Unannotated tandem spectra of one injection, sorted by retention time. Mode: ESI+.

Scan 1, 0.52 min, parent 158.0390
{"ions": [[61.012,1.6],[63.999,5.8],[65.002,1.6],[76.999,2.9],[79.022,100.0],[80.021,21.2],[80.025,66.0],[86.004,8.1],[95.010,2.0],[107.000,16.3],[107.998,2.3],[108.995,1.5],[116.006,47.0],[117.003,8.2],[125.011,4.2]]}

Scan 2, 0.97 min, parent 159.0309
{"ions": [[55.935,6.0],[61.012,2.5],[63.007,1.7],[63.999,4.0],[65.994,3.3],[72.938,1.4],[76.999,1.1],[79.022,100.0],[80.025,1.4],[81.018,99.9],[86.004,1.2],[90.948,1.2],[107.000,4.2],[107.998,1.9],[108.996,1.6],[116.006,11.0],[117.003,5.3],[118.002,4.1],[128.951,6.0],[135.946,2.6],[146.962,2.0],[153.955,1.2]]}

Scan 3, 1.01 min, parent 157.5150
{"ions": [[61.012,1.9],[63.999,4.7],[76.999,1.5],[79.022,100.0],[80.021,1.0],[80.025,3.1],[86.004,2.6],[107.000,8.5],[116.006,19.6],[125.011,1.9]]}

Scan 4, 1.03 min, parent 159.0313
{"ions": [[55.935,7.3],[61.012,2.5],[63.007,2.1],[63.999,3.6],[65.995,4.4],[72.938,1.4],[79.022,100.0],[80.025,2.3],[81.018,97.7],[86.004,2.4],[90.949,1.6],[107.001,4.8],[107.998,3.0],[108.997,1.7],[116.006,11.7],[117.004,8.1],[117.960,1.4],[118.002,5.2],[128.951,6.8],[135.946,2.9],[146.962,3.6],[153.956,1.7]]}

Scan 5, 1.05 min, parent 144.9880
{"ions": [[61.012,8.3],[62.019,100.0],[63.999,3.4],[70.959,3.7],[71.930,3.2],[72.938,5.2],[79.022,63.6],[90.948,5.5],[100.113,1.1],[105.981,1.5],[114.987,63.7],[116.910,10.0],[120.987,1.2],[121.967,4.7],[122.020,2.8],[123.992,57.3],[134.920,55.3],[137.943,1.1]]}

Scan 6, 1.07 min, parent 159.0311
{"ions": [[55.935,9.8],[61.012,1.7],[63.007,2.1],[63.999,4.0],[65.995,3.3],[72.938,1.3],[79.022,100.0],[80.025,1.4],[81.018,95.6],[86.004,2.0],[90.948,1.7],[107.001,6.3],[107.951,1.3],[107.998,2.8],[108.996,1.6],[116.006,15.3],[117.004,7.8],[118.002,4.0],[128.951,8.3],[135.946,3.9],[146.962,3.8],[153.956,2.1]]}

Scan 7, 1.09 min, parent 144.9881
{"ions": [[55.935,1.3],[61.012,7.9],[62.019,100.0],[63.999,4.3],[70.959,3.7],[71.930,3.6],[72.938,4.4],[79.022,55.6],[87.907,1.0],[89.941,2.1],[90.948,3.9],[105.981,5.3],[114.987,64.1],[116.910,9.5],[121.967,5.9],[122.020,2.8],[123.992,49.1],[134.920,52.6],[137.944,2.7]]}

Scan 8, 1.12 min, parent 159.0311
{"ions": [[55.935,12.2],[61.012,2.6],[63.999,3.6],[65.994,3.8],[72.938,2.6],[76.999,2.0],[79.022,100.0],[81.018,92.0],[86.004,2.4],[88.969,2.1],[90.948,2.8],[107.000,8.6],[107.998,3.3],[108.997,2.1],[116.006,18.5],[117.003,7.2],[118.002,5.1],[125.011,2.0],[128.951,11.3],[135.946,5.8],[146.962,6.4],[153.956,3.0]]}

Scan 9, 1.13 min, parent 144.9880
{"ions": [[60.082,1.2],[61.012,7.7],[62.019,100.0],[62.930,2.5],[63.999,1.4],[70.959,5.2],[71.930,2.9],[72.938,4.8],[79.022,56.5],[89.941,1.1],[90.948,5.0],[105.981,4.5],[114.986,67.6],[116.910,9.8],[121.966,7.1],[122.020,5.4],[123.992,48.0],[134.920,54.4],[135.928,1.4]]}

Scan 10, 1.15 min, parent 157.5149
{"ions": [[61.012,1.7],[63.999,3.9],[76.999,1.5],[79.022,100.0],[80.025,2.4],[86.004,2.9],[107.000,10.8],[116.006,28.2],[125.011,2.2]]}

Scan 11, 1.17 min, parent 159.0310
{"ions": [[55.935,18.7],[61.012,2.6],[63.999,3.6],[65.994,2.8],[72.938,4.7],[79.022,100.0],[81.018,97.0],[86.004,3.9],[88.969,2.5],[89.941,2.2],[90.948,4.2],[107.001,10.3],[107.951,2.3],[107.998,3.5],[116.006,21.5],[117.003,9.0],[118.002,6.0],[125.962,2.1],[128.951,15.9],[135.946,8.4],[146.962,8.2],[153.956,5.1]]}

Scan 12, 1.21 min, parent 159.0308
{"ions": [[55.935,19.8],[61.012,2.4],[63.999,4.3],[65.994,3.1],[72.938,5.3],[79.022,100.0],[81.018,93.5],[86.004,3.5],[88.969,3.0],[90.948,5.3],[107.000,10.8],[107.951,2.7],[107.998,3.7],[108.997,3.1],[116.006,22.3],[117.003,7.8],[118.002,5.2],[125.961,2.6],[128.951,18.1],[135.945,8.8],[146.961,8.4],[153.956,6.4]]}

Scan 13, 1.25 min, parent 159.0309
{"ions": [[55.935,24.7],[61.012,2.5],[63.999,3.7],[65.994,3.8],[72.938,7.1],[79.022,100.0],[81.018,94.5],[86.004,4.4],[90.948,5.0],[107.000,13.3],[107.951,3.6],[107.998,3.9],[108.997,2.6],[116.006,30.4],[117.004,9.2],[118.002,5.2],[125.010,3.2],[125.961,4.2],[128.951,18.6],[135.945,12.1],[146.961,11.6],[153.956,6.3]]}

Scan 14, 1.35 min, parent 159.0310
{"ions": [[55.935,30.0],[63.999,3.1],[65.994,3.3],[72.938,7.3],[79.022,100.0],[81.018,94.8],[86.004,6.2],[88.969,4.0],[90.948,6.4],[107.000,16.8],[107.951,4.2],[107.998,3.3],[108.997,4.0],[116.006,45.3],[117.003,9.2],[118.002,6.3],[125.011,3.9],[125.961,3.5],[128.951,27.1],[135.946,12.3],[146.962,11.0],[153.956,8.5]]}

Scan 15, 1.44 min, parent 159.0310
{"ions": [[55.935,43.5],[72.938,13.3],[79.022,96.7],[81.018,100.0],[86.004,9.3],[88.969,6.5],[89.940,5.9],[90.948,11.4],[107.000,23.9],[107.951,7.2],[107.998,4.1],[114.972,3.8],[116.006,53.4],[117.003,9.2],[117.960,5.9],[118.002,6.0],[125.011,4.2],[125.961,5.1],[128.951,41.1],[135.945,18.9],[146.961,19.8],[153.956,12.2]]}

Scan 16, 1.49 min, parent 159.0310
{"ions": [[55.935,51.5],[72.938,14.1],[79.022,100.0],[81.018,97.6],[86.004,6.0],[88.969,6.2],[89.940,3.9],[90.948,9.8],[107.000,24.2],[107.951,7.2],[107.998,6.6],[108.997,4.7],[116.006,56.4],[117.003,11.0],[117.960,4.8],[118.002,6.7],[125.011,4.3],[125.961,5.9],[128.951,41.4],[135.945,17.9],[146.961,21.2],[153.956,13.4]]}

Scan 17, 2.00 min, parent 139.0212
{"ions": [[56.966,10.9],[63.998,1.1],[67.994,3.0],[76.999,17.1],[79.022,2.9],[86.004,42.3],[95.009,10.4],[97.995,4.0],[98.985,1.0],[107.000,48.0],[107.990,1.8],[108.995,3.2],[110.996,1.2],[116.005,100.0],[120.001,4.7],[125.010,7.5]]}

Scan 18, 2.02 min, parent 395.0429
{"ions": [[81.891,0.8],[93.865,1.0],[153.018,5.7],[183.011,4.3],[197.109,1.0],[203.034,1.9],[273.039,10.5],[283.022,2.0],[285.040,5.2],[287.054,4.4],[298.047,4.7],[299.053,1.4],[301.034,24.4],[301.067,1.1],[315.049,19.1],[316.058,21.2],[377.843,2.1],[377.886,3.8],[377.929,1.2],[395.043,100.0]]}

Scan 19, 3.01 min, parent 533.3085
{"ions": [[132.848,2.4],[161.057,4.0],[189.980,2.3],[233.114,2.7],[245.115,11.9],[249.108,2.9],[261.145,4.7],[329.172,10.2],[333.167,3.4],[345.205,5.3],[377.226,2.4],[377.850,7.6],[377.895,8.1],[377.943,2.8],[413.227,17.1],[417.223,4.6],[427.244,3.7],[445.254,22.9],[533.309,100.0]]}

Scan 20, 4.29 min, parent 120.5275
{"ions": [[61.011,5.0],[63.999,12.2],[76.999,5.3],[79.022,100.0],[80.021,1.1],[80.025,2.7],[86.004,16.7],[95.009,4.0]]}

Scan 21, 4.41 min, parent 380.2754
{"ions": [[66.008,12.5],[82.027,64.0],[93.900,1.3],[95.034,7.1],[108.042,1.6],[125.045,63.4],[138.052,44.6],[139.060,1.7],[152.067,9.7],[157.034,7.0],[166.083,4.4],[168.063,1.3],[180.099,5.3],[192.135,1.6],[194.116,1.9],[208.130,4.4],[209.138,14.9],[224.125,14.5],[238.140,15.0],[280.237,1.3],[362.265,17.1],[380.276,100.0]]}

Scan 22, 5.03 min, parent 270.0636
{"ions": [[104.985,2.3],[116.985,55.7],[127.006,2.3],[131.000,28.7],[134.995,5.4],[140.984,4.4],[143.001,11.4],[144.980,5.9],[145.016,4.9],[146.995,5.8],[155.000,2.0],[158.995,56.6],[160.975,2.2],[161.012,9.5],[173.011,22.8],[174.990,26.0],[177.006,6.9],[189.006,6.1],[229.075,2.1],[247.048,100.0],[265.058,65.2],[270.063,8.9]]}

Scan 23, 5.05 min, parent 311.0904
{"ions": [[116.985,31.2],[131.001,15.6],[143.001,8.1],[144.980,1.9],[145.016,1.5],[146.995,1.1],[155.001,3.1],[155.037,1.5],[158.996,24.2],[161.012,5.3],[173.012,10.9],[174.991,15.0],[177.006,4.0],[189.006,4.8],[199.028,1.1],[229.037,5.6],[247.048,100.0],[265.059,43.0],[270.064,41.6],[288.075,1.5]]}

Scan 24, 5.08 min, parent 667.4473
{"ions": [[56.966,13.4],[171.034,2.1],[183.070,2.1],[185.049,6.2],[199.065,14.3],[201.081,3.2],[211.064,22.4],[215.060,3.0],[217.075,8.1],[219.090,1.9],[229.075,100.0],[241.075,12.5],[245.072,1.7],[247.086,39.2],[252.091,2.1],[259.086,2.2],[317.179,3.0],[335.190,64.3],[353.201,75.9],[371.213,11.7],[377.852,5.8],[377.897,4.1]]}

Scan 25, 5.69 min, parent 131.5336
{"ions": [[79.000,5.2],[88.005,100.0],[97.010,38.5],[100.015,1.4],[106.015,1.3],[111.021,1.6],[115.964,14.5],[116.972,5.2]]}

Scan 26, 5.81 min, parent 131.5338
{"ions": [[79.000,4.8],[88.005,100.0],[94.005,1.1],[97.010,39.5],[100.015,2.0],[111.021,3.2],[115.965,13.7],[116.972,5.0]]}

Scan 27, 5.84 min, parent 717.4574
{"ions": [[95.086,7.1],[377.866,15.8],[377.908,25.4],[377.953,7.6],[589.338,11.7],[629.370,11.8],[669.854,7.0],[717.458,100.0]]}

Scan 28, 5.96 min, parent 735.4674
{"ions": [[76.898,5.4],[126.995,4.7],[207.100,5.2],[377.862,11.4],[377.902,8.1],[447.235,41.2],[463.269,6.3],[487.265,16.3],[529.710,5.4],[557.348,6.5],[575.354,19.0],[577.374,8.5],[589.367,7.0],[647.381,43.9],[735.465,100.0]]}

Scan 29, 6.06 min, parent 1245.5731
{"ions": [[457.239,1.9],[459.217,2.1],[475.210,3.5],[476.217,4.0],[477.229,3.6],[485.237,7.1],[486.203,2.6],[489.230,2.2],[499.213,2.0],[500.222,1.2],[503.248,4.4],[513.230,1.5],[515.246,7.6],[521.251,1.8],[531.240,21.7],[541.222,1.6],[549.252,2.5],[550.259,4.0],[559.236,10.0],[577.246,1.9],[591.262,25.0],[609.273,100.0]]}

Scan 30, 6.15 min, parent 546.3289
{"ions": [[85.894,7.0],[114.843,6.0],[377.890,19.9],[377.932,12.3],[392.800,6.2],[531.227,6.4],[546.328,100.0]]}

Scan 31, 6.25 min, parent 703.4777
{"ions": [[232.167,4.1],[280.842,4.7],[328.247,4.1],[331.259,4.4],[335.222,6.1],[391.250,5.2],[463.269,16.2],[573.343,7.4],[574.385,5.1],[575.359,7.9],[615.390,44.6],[685.467,16.6],[703.478,100.0]]}

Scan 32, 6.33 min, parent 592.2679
{"ions": [[63.020,0.8],[81.071,1.3],[127.877,1.0],[131.002,0.9],[412.369,5.3],[433.241,2.3],[459.218,29.5],[460.224,11.5],[461.233,2.6],[473.235,2.4],[476.218,1.3],[487.947,1.3],[491.250,1.9],[492.258,1.2],[517.222,1.5],[519.238,2.3],[532.245,4.1],[533.257,19.6],[577.247,2.0],[592.268,100.0]]}

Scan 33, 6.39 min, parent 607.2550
{"ions": [[70.093,0.6],[74.936,0.5],[76.067,0.6],[136.934,0.7],[204.065,0.7],[323.139,3.0],[344.409,0.8],[377.843,1.2],[377.883,1.5],[407.184,1.2],[435.183,1.6],[477.319,9.1],[522.232,0.9],[547.234,19.5],[575.227,2.8],[579.263,0.9],[607.256,100.0]]}

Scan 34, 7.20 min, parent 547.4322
{"ions": [[81.071,1.5],[95.086,1.9],[107.086,1.9],[109.102,2.5],[116.861,1.5],[122.872,1.5],[133.101,1.5],[177.823,1.4],[191.179,2.1],[217.160,1.9],[293.209,38.6],[405.352,1.4],[406.356,13.3],[412.414,1.7],[423.361,2.5],[424.365,14.6],[466.377,8.5],[484.392,1.7],[529.445,2.5],[547.435,100.0]]}

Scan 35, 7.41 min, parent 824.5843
{"ions": [[60.917,4.6],[201.037,9.4],[203.053,10.2],[283.773,4.9],[322.988,5.0],[332.699,4.9],[377.831,16.5],[377.874,10.4],[806.560,5.9],[824.586,100.0]]}

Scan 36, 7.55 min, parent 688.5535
{"ions": [[95.086,5.4],[111.044,50.4],[125.060,5.0],[135.080,6.4],[135.117,14.2],[145.101,6.7],[163.112,18.4],[181.122,100.0],[191.106,6.2],[301.180,8.3],[319.193,5.2],[377.849,3.7],[377.890,15.4],[377.938,6.8],[427.357,8.1],[429.334,6.6],[565.459,7.3],[583.471,5.8],[607.470,7.9],[625.482,61.7],[663.666,3.9],[688.544,14.5]]}

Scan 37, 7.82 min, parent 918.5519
{"ions": [[445.164,7.1],[446.176,3.5],[447.182,4.3],[459.182,21.8],[473.198,9.0],[475.214,11.2],[489.237,5.1],[501.192,13.4],[517.193,2.5],[519.242,7.8],[531.241,5.2],[533.220,10.4],[535.237,3.4],[547.240,2.2],[561.215,15.3],[591.260,4.8],[606.251,2.6],[676.291,37.4],[885.551,1.2],[886.538,3.1],[900.540,2.2],[918.552,100.0]]}

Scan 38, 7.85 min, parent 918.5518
{"ions": [[66.952,2.2],[141.162,2.6],[248.726,2.6],[377.904,11.1],[377.953,8.0],[378.064,2.4],[459.182,20.8],[473.198,5.7],[474.199,2.8],[475.214,9.3],[490.197,3.2],[501.194,11.9],[519.240,10.6],[531.239,4.4],[533.221,15.1],[561.215,11.5],[676.292,34.1],[749.229,3.1],[885.548,13.0],[886.524,2.7],[900.535,5.2],[918.551,100.0]]}

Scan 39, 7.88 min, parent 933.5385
{"ions": [[434.214,4.4],[474.207,6.7],[489.190,6.6],[491.251,8.8],[499.215,2.1],[505.219,10.8],[517.225,15.7],[518.229,4.6],[520.251,5.4],[529.222,7.1],[532.208,8.9],[533.255,6.3],[545.222,7.6],[549.247,6.0],[559.234,8.4],[577.244,8.9],[605.238,7.4],[618.251,10.7],[636.260,3.6],[647.253,4.1],[915.529,54.2],[933.538,100.0]]}

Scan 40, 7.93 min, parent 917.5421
{"ions": [[445.202,6.9],[446.212,3.9],[448.227,4.0],[473.195,11.0],[474.205,60.9],[475.213,15.2],[487.214,10.6],[506.232,23.9],[519.208,9.4],[529.226,5.3],[533.217,27.0],[534.225,13.5],[547.235,6.0],[561.249,10.7],[589.244,8.3],[607.256,6.4],[620.263,11.3],[649.265,6.5],[839.515,5.8],[885.545,4.7],[899.533,9.3],[917.543,100.0]]}

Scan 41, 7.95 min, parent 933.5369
{"ions": [[377.901,12.3],[377.952,7.8],[471.215,13.8],[479.208,10.5],[487.215,5.5],[490.234,11.2],[499.214,25.7],[503.204,3.6],[515.206,9.8],[517.224,37.7],[518.228,10.4],[527.207,10.0],[529.224,20.6],[545.219,76.3],[555.201,3.6],[573.212,18.3],[605.240,100.0],[641.240,4.2],[673.269,3.5],[900.532,3.8],[915.534,16.7],[933.538,62.5]]}

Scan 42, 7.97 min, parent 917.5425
{"ions": [[377.918,4.3],[377.975,4.6],[445.205,5.5],[473.193,10.6],[474.205,37.3],[475.212,8.8],[487.214,17.1],[499.214,5.8],[501.228,5.7],[506.233,11.1],[517.223,8.4],[519.207,6.6],[529.225,6.3],[533.217,17.5],[534.226,7.8],[545.220,5.5],[547.235,5.9],[561.247,7.0],[620.263,7.2],[839.514,13.9],[899.532,34.3],[917.541,100.0]]}

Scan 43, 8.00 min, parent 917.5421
{"ions": [[377.925,2.9],[445.200,6.5],[459.218,8.3],[472.192,2.8],[473.200,13.1],[474.205,13.4],[475.207,5.3],[487.214,74.5],[501.230,30.0],[502.241,2.7],[506.233,3.2],[517.226,4.8],[529.225,35.9],[533.222,5.0],[561.251,11.8],[589.245,100.0],[615.264,3.3],[675.282,11.1],[883.543,5.4],[885.541,3.7],[899.531,3.3],[917.543,56.9]]}

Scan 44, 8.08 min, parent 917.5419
{"ions": [[203.249,4.0],[364.751,4.3],[474.204,26.1],[475.210,4.5],[487.216,17.4],[501.230,6.8],[506.232,6.4],[517.223,16.5],[518.227,16.8],[527.206,4.7],[529.220,7.6],[533.217,7.0],[534.231,12.6],[545.220,23.2],[561.249,7.7],[573.214,8.5],[589.245,27.6],[605.238,81.5],[620.260,9.7],[885.542,7.1],[899.536,6.5],[917.536,100.0]]}

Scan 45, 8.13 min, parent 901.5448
{"ions": [[157.188,1.8],[377.885,4.8],[377.929,6.7],[377.990,2.9],[444.199,2.3],[459.219,2.4],[472.187,2.1],[473.195,11.3],[474.204,6.9],[475.210,3.4],[487.212,60.9],[501.227,22.4],[517.220,2.6],[529.223,27.4],[547.233,4.1],[561.248,11.3],[589.244,100.0],[589.337,3.9],[627.731,2.0],[841.521,12.6],[883.528,9.8],[901.542,68.6]]}

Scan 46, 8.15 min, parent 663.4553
{"ions": [[57.071,30.9],[87.055,1.0],[147.118,1.7],[251.048,5.0],[327.079,70.2],[377.859,1.6],[377.898,4.9],[377.965,3.9],[383.142,61.2],[439.144,2.4],[439.205,60.9],[488.090,1.3],[495.268,100.0],[551.331,28.6],[607.393,54.7],[641.871,1.4],[663.454,60.3]]}

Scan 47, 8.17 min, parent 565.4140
{"ions": [[70.002,2.7],[140.954,2.7],[165.091,12.5],[175.076,16.8],[176.084,19.7],[189.091,5.2],[203.107,18.0],[204.115,3.6],[205.122,3.8],[217.124,11.6],[281.106,10.7],[282.111,3.6],[299.115,3.1],[300.124,16.3],[340.153,3.6],[428.365,28.8],[435.241,2.8],[492.716,2.8],[565.415,100.0]]}

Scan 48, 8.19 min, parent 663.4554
{"ions": [[57.071,27.3],[147.117,3.0],[251.048,5.6],[307.109,1.3],[327.079,59.9],[377.902,2.3],[377.958,1.2],[383.142,55.4],[439.205,52.9],[495.267,100.0],[551.330,33.1],[607.393,46.7],[663.455,55.7]]}

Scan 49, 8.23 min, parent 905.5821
{"ions": [[133.966,1.3],[249.123,1.6],[255.784,1.3],[377.848,1.6],[377.887,5.3],[377.931,2.5],[391.749,1.6],[433.240,1.9],[459.222,5.5],[460.228,7.6],[461.237,6.7],[473.234,1.5],[533.254,14.8],[575.267,1.7],[593.275,10.7],[715.433,1.6],[827.548,5.7],[845.545,6.5],[887.569,7.5],[905.574,100.0]]}

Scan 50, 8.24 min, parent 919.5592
{"ions": [[91.972,2.9],[457.239,3.2],[459.219,8.6],[460.227,3.5],[461.236,3.1],[473.235,2.7],[475.214,8.5],[476.268,14.5],[485.234,20.5],[503.246,22.6],[504.251,9.6],[513.231,6.2],[515.246,15.0],[531.240,42.4],[541.222,2.6],[559.237,15.9],[591.261,52.4],[593.274,3.8],[677.297,9.8],[795.643,2.2],[901.544,7.5],[919.554,100.0]]}

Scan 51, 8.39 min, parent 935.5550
{"ions": [[420.233,8.9],[433.240,10.1],[452.222,5.3],[461.234,8.9],[465.231,13.3],[476.261,5.3],[477.267,4.0],[492.216,3.7],[493.226,4.6],[503.246,36.2],[504.252,14.1],[507.279,6.2],[521.261,3.5],[534.265,9.1],[535.273,6.7],[537.253,4.5],[551.274,8.2],[579.263,18.4],[638.274,5.6],[903.554,5.5],[917.546,5.6],[935.555,100.0]]}

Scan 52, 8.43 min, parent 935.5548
{"ions": [[377.909,6.2],[377.964,7.9],[420.236,7.2],[421.241,3.8],[433.241,3.0],[448.270,5.3],[461.236,9.4],[465.230,21.0],[476.264,6.6],[477.273,2.9],[503.246,39.3],[504.254,15.0],[507.280,2.9],[519.239,3.2],[534.261,15.8],[535.275,8.9],[551.269,12.2],[565.250,3.3],[579.259,27.3],[607.255,3.0],[917.540,3.7],[935.554,100.0]]}

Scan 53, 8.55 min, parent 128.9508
{"ions": [[55.935,7.8],[62.019,100.0],[64.015,3.7],[69.935,5.0],[71.930,16.6],[72.938,6.6],[77.002,15.3],[79.022,19.8],[85.007,13.4],[86.007,70.2],[87.056,5.2],[87.945,5.3],[96.994,4.1],[97.987,7.9],[105.956,5.3],[106.000,8.3],[111.969,10.0],[112.100,4.1],[112.956,4.6],[113.964,8.7],[117.006,4.9],[128.951,8.4]]}

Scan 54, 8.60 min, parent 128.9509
{"ions": [[55.935,6.7],[62.019,100.0],[63.023,2.8],[64.015,3.5],[69.935,4.0],[71.930,15.8],[72.938,8.3],[77.002,5.4],[79.022,18.3],[86.007,25.0],[87.945,6.8],[96.993,2.9],[97.987,7.3],[105.956,5.5],[105.999,7.3],[108.001,3.3],[111.969,3.4],[112.956,4.2],[113.964,7.7],[117.006,3.1],[123.966,3.0],[128.951,8.7]]}

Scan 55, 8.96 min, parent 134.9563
{"ions": [[55.936,17.7],[56.943,24.2],[59.050,5.7],[61.012,17.4],[62.020,29.2],[70.959,2.7],[71.930,11.8],[72.938,46.7],[79.022,100.0],[79.055,2.4],[89.941,3.3],[90.949,17.5],[102.931,2.3],[107.050,2.3],[107.086,3.2],[107.951,2.3],[114.987,9.5],[115.982,2.5],[116.910,6.5],[120.941,13.3],[123.992,10.0],[134.956,20.5]]}

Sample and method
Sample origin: Plumbago aphylla
Mass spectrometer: Q Exactive
Extract: ethyl acetate (100%)
Material: leaves
Method: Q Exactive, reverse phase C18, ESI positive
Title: sdiv ecometabolomics toydataset
